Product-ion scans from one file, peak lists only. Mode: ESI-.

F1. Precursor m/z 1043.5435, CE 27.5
73.028 <48>, 75.007 <67>, 85.028 <156>, 87.008 <55>, 89.023 <35>, 99.008 <121>, 101.023 <66>, 113.023 <102>, 131.034 <39>, 1043.543 <999>

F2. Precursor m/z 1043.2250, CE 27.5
125.023 <999>, 137.023 <144>, 161.024 <235>, 175.039 <177>, 177.019 <729>, 217.050 <153>, 243.030 <331>, 261.040 <135>, 287.057 <151>, 423.072 <256>

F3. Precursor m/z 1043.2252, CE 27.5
125.023 <829>, 137.023 <140>, 151.039 <127>, 175.039 <179>, 177.018 <999>, 243.030 <449>, 261.040 <178>, 289.072 <172>, 303.051 <244>, 407.077 <243>

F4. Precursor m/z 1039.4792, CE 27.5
79.956 <68>, 96.959 <999>, 941.511 <54>, 979.459 <18>

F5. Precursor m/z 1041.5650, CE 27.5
89.023 <122>, 101.023 <105>, 125.023 <101>, 209.118 <100>, 245.191 <126>, 289.181 <446>, 293.212 <999>, 307.192 <356>, 397.135 <270>, 415.144 <173>

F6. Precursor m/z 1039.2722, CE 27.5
151.003 <114>, 243.030 <75>, 255.030 <208>, 271.025 <428>, 300.027 <710>, 301.035 <604>, 327.124 <131>, 339.123 <120>, 433.077 <999>, 434.080 <57>

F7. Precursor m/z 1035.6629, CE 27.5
99.925 <115>, 116.927 <680>, 201.113 <383>, 209.118 <871>, 227.128 <111>, 235.082 <84>, 253.093 <134>, 277.217 <999>, 278.221 <62>, 293.212 <110>

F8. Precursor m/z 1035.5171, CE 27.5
73.028 <40>, 75.008 <56>, 85.028 <118>, 87.007 <51>, 97.028 <50>, 99.008 <131>, 113.023 <106>, 125.023 <93>, 131.034 <37>, 1035.518 <999>

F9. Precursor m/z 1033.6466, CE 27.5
195.138 <86>, 197.118 <52>, 209.118 <43>, 211.133 <285>, 223.134 <62>, 253.093 <40>, 275.202 <56>, 293.212 <999>, 294.216 <54>, 309.207 <117>

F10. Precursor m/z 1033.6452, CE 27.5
121.101 <119>, 171.102 <287>, 209.118 <685>, 211.133 <265>, 227.128 <156>, 253.093 <137>, 275.202 <513>, 291.196 <97>, 293.212 <999>, 309.207 <149>

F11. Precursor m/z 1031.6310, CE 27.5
165.128 <77>, 195.138 <72>, 209.118 <957>, 223.133 <47>, 227.128 <131>, 253.093 <205>, 275.202 <74>, 291.196 <136>, 293.212 <999>, 294.216 <68>

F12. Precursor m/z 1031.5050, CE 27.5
75.008 <23>, 85.028 <49>, 87.008 <19>, 88.987 <999>, 99.008 <24>, 101.023 <26>, 113.023 <39>, 116.927 <23>, 941.512 <544>, 942.515 <117>

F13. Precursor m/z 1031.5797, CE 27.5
96.959 <81>, 101.023 <84>, 171.102 <126>, 197.118 <207>, 225.149 <126>, 291.197 <121>, 309.207 <535>, 341.233 <999>, 397.135 <239>, 415.146 <183>

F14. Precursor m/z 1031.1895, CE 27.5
125.023 <867>, 137.024 <245>, 149.024 <310>, 177.019 <789>, 285.040 <445>, 289.072 <717>, 407.077 <384>, 411.072 <999>, 467.098 <264>, 693.125 <634>

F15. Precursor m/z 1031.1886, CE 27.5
125.023 <999>, 137.023 <312>, 161.024 <325>, 177.019 <335>, 289.072 <599>, 301.035 <588>, 407.078 <487>, 427.066 <511>, 451.107 <312>, 709.121 <337>

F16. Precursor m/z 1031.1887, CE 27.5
125.023 <999>, 137.023 <289>, 163.003 <307>, 177.018 <309>, 289.072 <629>, 301.035 <676>, 407.078 <537>, 427.067 <594>, 451.106 <399>, 709.121 <437>

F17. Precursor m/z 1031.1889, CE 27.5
125.023 <999>, 163.003 <460>, 175.003 <527>, 177.019 <503>, 255.030 <394>, 301.035 <821>, 407.078 <518>, 439.067 <392>, 591.115 <678>, 709.120 <847>

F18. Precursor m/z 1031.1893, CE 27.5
125.024 <803>, 137.024 <227>, 149.023 <289>, 177.019 <750>, 285.040 <366>, 289.072 <628>, 407.078 <387>, 411.072 <999>, 467.099 <201>, 693.125 <573>

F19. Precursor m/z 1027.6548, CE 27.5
71.013 <73>, 83.049 <87>, 85.028 <41>, 101.023 <78>, 225.160 <96>, 263.150 <136>, 305.160 <65>, 451.329 <62>, 677.497 <999>, 678.500 <156>

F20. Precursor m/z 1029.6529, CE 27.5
125.096 <31>, 185.118 <72>, 195.138 <27>, 197.117 <20>, 223.134 <226>, 253.093 <39>, 293.212 <999>, 294.216 <55>, 459.224 <42>, 735.430 <21>

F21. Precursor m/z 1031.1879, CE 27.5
125.023 <999>, 163.003 <407>, 175.003 <497>, 243.030 <450>, 300.027 <622>, 301.035 <856>, 505.099 <647>, 591.114 <914>, 709.120 <844>, 861.134 <487>

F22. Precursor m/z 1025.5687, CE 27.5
71.013 <270>, 89.023 <202>, 101.023 <193>, 113.023 <115>, 245.191 <162>, 277.217 <999>, 289.181 <844>, 307.191 <813>, 397.135 <527>, 415.146 <169>

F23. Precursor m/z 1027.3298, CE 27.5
107.013 <73>, 121.028 <64>, 151.003 <273>, 169.013 <42>, 178.998 <149>, 255.030 <45>, 301.035 <999>, 302.039 <59>, 477.068 <659>, 478.071 <69>

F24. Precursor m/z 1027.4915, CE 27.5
125.023 <985>, 137.023 <838>, 146.036 <254>, 164.011 <213>, 165.018 <529>, 167.034 <279>, 179.034 <204>, 271.134 <425>, 1009.479 <999>, 1027.490 <744>

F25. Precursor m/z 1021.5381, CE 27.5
71.013 <168>, 75.008 <96>, 85.028 <146>, 87.007 <50>, 97.028 <79>, 99.008 <99>, 113.023 <76>, 125.023 <117>, 131.034 <49>, 1021.538 <999>

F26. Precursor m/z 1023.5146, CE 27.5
71.013 <303>, 72.992 <129>, 85.028 <202>, 99.008 <102>, 113.023 <144>, 197.006 <96>, 817.436 <224>, 941.512 <519>, 963.492 <999>, 964.496 <143>

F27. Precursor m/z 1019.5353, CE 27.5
89.023 <114>, 116.927 <235>, 197.117 <138>, 291.195 <140>, 293.213 <999>, 295.230 <141>, 309.207 <818>, 397.135 <470>, 415.146 <240>, 1019.532 <665>

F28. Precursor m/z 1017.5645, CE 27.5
71.013 <200>, 89.023 <179>, 101.023 <172>, 171.102 <245>, 209.118 <332>, 291.197 <554>, 293.212 <352>, 327.218 <999>, 397.135 <389>, 415.146 <172>

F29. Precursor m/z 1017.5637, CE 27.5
71.013 <110>, 171.102 <177>, 197.118 <133>, 211.133 <156>, 291.197 <137>, 309.207 <440>, 327.218 <999>, 397.135 <248>, 415.146 <197>, 707.349 <91>

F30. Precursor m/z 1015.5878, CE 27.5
71.013 <121>, 89.023 <95>, 101.023 <90>, 193.123 <106>, 225.149 <135>, 293.212 <553>, 309.207 <69>, 341.233 <999>, 397.135 <203>, 415.146 <176>

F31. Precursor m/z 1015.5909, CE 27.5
71.013 <152>, 89.023 <110>, 96.959 <182>, 101.023 <107>, 171.102 <162>, 225.149 <102>, 293.212 <629>, 341.233 <999>, 397.135 <274>, 415.146 <167>

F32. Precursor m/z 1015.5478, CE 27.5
71.013 <350>, 89.023 <277>, 101.023 <259>, 116.927 <682>, 197.118 <850>, 289.181 <495>, 291.197 <305>, 307.192 <520>, 309.207 <999>, 397.135 <293>

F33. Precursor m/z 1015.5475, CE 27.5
71.013 <443>, 89.023 <356>, 101.023 <343>, 116.928 <577>, 197.118 <725>, 289.181 <833>, 291.197 <581>, 307.192 <674>, 309.207 <999>, 397.135 <446>

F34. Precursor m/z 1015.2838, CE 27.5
74.023 <125>, 116.049 <55>, 203.082 <120>, 227.034 <204>, 245.093 <246>, 255.030 <420>, 284.032 <601>, 285.039 <125>, 725.193 <999>, 726.196 <110>

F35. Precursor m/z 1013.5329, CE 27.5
71.013 <188>, 73.028 <44>, 75.007 <96>, 85.028 <228>, 87.007 <75>, 99.008 <142>, 101.023 <32>, 113.023 <170>, 131.034 <53>, 1013.533 <999>

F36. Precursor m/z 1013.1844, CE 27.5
151.003 <75>, 243.030 <79>, 255.030 <220>, 271.025 <452>, 300.028 <746>, 301.035 <298>, 316.022 <85>, 505.099 <999>, 506.102 <88>, 521.094 <139>

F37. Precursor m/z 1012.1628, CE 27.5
151.003 <378>, 178.998 <190>, 300.027 <167>, 301.035 <811>, 313.035 <148>, 340.046 <999>, 358.057 <617>, 477.068 <544>, 516.079 <267>, 534.089 <478>

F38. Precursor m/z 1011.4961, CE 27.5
125.023 <917>, 137.024 <792>, 146.036 <260>, 165.018 <545>, 167.034 <267>, 271.134 <337>, 419.188 <200>, 843.455 <248>, 993.486 <999>, 1011.497 <689>

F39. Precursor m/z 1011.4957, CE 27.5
125.023 <999>, 137.023 <775>, 146.036 <313>, 165.019 <533>, 167.034 <279>, 271.134 <430>, 843.453 <207>, 949.492 <216>, 993.485 <953>, 1011.495 <749>

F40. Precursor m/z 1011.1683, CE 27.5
151.003 <61>, 243.030 <87>, 255.030 <224>, 271.025 <509>, 300.028 <999>, 301.035 <212>, 445.078 <36>, 505.099 <747>, 506.102 <60>, 549.256 <34>

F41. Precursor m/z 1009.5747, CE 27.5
88.987 <79>, 109.065 <81>, 111.044 <33>, 195.138 <28>, 209.117 <63>, 223.134 <55>, 245.191 <41>, 289.181 <999>, 290.184 <43>, 307.192 <118>

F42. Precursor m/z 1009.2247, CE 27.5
151.003 <94>, 178.998 <56>, 243.029 <54>, 255.030 <169>, 271.025 <292>, 300.028 <566>, 301.035 <459>, 313.073 <61>, 447.093 <999>, 448.096 <76>

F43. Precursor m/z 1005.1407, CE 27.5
109.028 <171>, 151.003 <666>, 178.998 <539>, 209.009 <195>, 301.035 <999>, 315.014 <184>, 317.030 <891>, 333.025 <288>, 477.068 <554>, 493.062 <378>

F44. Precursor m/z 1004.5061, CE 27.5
71.013 <156>, 75.007 <67>, 85.028 <112>, 87.007 <65>, 89.023 <47>, 99.008 <86>, 101.023 <50>, 113.023 <81>, 941.512 <999>, 942.517 <185>

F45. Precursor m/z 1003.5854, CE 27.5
71.013 <245>, 89.023 <236>, 101.023 <247>, 137.096 <639>, 155.107 <302>, 171.102 <669>, 277.217 <636>, 291.197 <634>, 397.135 <999>, 415.146 <357>

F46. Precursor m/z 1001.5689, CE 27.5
71.013 <122>, 89.023 <100>, 101.023 <84>, 171.102 <162>, 211.133 <142>, 229.144 <116>, 293.212 <540>, 327.218 <999>, 397.135 <277>, 415.146 <204>

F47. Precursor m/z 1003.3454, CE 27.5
151.003 <65>, 227.035 <211>, 255.030 <791>, 283.025 <640>, 284.032 <431>, 285.040 <746>, 575.140 <88>, 857.287 <999>, 858.290 <172>, 1003.343 <129>

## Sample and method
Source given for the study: Indigofera bungeana
Mass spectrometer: Q Exactive
Study: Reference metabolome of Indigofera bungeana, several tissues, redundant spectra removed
